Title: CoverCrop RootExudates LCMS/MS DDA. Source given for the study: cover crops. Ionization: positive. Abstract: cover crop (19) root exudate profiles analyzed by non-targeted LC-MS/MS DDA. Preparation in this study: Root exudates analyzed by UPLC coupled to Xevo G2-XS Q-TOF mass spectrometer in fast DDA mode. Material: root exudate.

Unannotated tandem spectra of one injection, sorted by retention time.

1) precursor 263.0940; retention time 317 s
  206.0878 100.0
  192.0767 95.5
  206.1156 80.3
  131.0551 69.0
  235.1051 69.0
  158.0708 64.4
  105.0249 61.0
  178.0668 59.8
  245.0783 57.2
  152.1181 52.9

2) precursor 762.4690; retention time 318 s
  762.4778 100.0
  439.2569 23.6
  647.4151 3.9
  440.2527 2.3
  746.3889 1.5
  421.2808 1.2
  619.4346 1.1
  648.4283 1.0
  324.1944 0.9
  553.3436 0.6

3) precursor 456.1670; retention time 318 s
  381.1836 100.0
  380.1750 94.8
  250.1100 66.5
  237.1029 37.8
  251.1193 36.2
  296.1180 25.8
  224.0984 25.5
  382.1890 16.5
  338.1671 15.1
  252.1249 14.1

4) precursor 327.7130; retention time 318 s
  114.0921 100.0
  196.1714 18.8
  213.1933 10.7
  100.1152 7.8
  223.0484 6.2
  95.0885 6.1
  138.1305 5.8
  79.0543 5.6
  100.1085 5.3
  115.0959 5.0

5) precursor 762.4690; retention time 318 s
  762.4780 100.0
  439.2557 24.9
  647.4072 5.9
  440.2626 3.6
  648.4313 3.3
  647.4247 2.0
  324.1983 2.0
  619.4206 1.9
  437.2720 1.5
  296.1941 1.4

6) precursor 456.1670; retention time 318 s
  381.1834 100.0
  380.1758 82.0
  250.1097 62.2
  237.1028 54.9
  251.1181 37.3
  338.1679 25.4
  224.0965 22.6
  296.1150 21.3
  238.1102 16.6
  382.1882 13.7

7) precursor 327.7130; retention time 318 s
  114.0912 100.0
  100.1167 24.8
  114.1017 13.8
  96.0801 9.1
  170.0728 8.3
  196.1709 7.3
  227.1746 7.2
  205.1212 6.6
  185.1075 6.4
  93.0713 6.3

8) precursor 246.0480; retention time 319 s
  218.0837 100.0
  219.0900 15.4
  217.0752 13.7
  192.0736 4.0
  217.0905 3.9
  167.0708 3.5
  164.1351 2.9
  128.0555 2.6
  190.0633 2.4
  124.0847 1.9

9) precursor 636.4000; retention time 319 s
  133.0853 100.0
  89.0608 76.4
  619.3946 54.4
  177.1120 43.9
  231.1615 38.5
  620.3942 35.2
  133.0960 19.5
  275.1847 18.2
  113.1060 17.8
  143.1063 14.7

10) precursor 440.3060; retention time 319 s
  114.0908 100.0
  210.1478 20.3
  227.1725 19.2
  162.1286 17.1
  277.2164 15.6
  129.0655 14.7
  220.1850 13.6
  212.1751 10.7
  209.1600 10.6
  268.2095 10.6

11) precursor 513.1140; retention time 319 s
  247.0574 100.0
  248.0636 29.5
  289.0722 29.3
  247.0714 21.3
  256.1957 19.4
  321.0815 16.2
  380.0859 15.6
  265.1100 15.3
  207.0681 14.9
  301.2666 13.3

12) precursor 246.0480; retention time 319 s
  218.0841 100.0
  217.0743 15.5
  219.0894 14.4
  164.1437 10.7
  192.0666 3.3
  216.0740 2.8
  191.0716 2.7
  190.0778 2.5
  131.0784 2.2
  131.0896 2.2
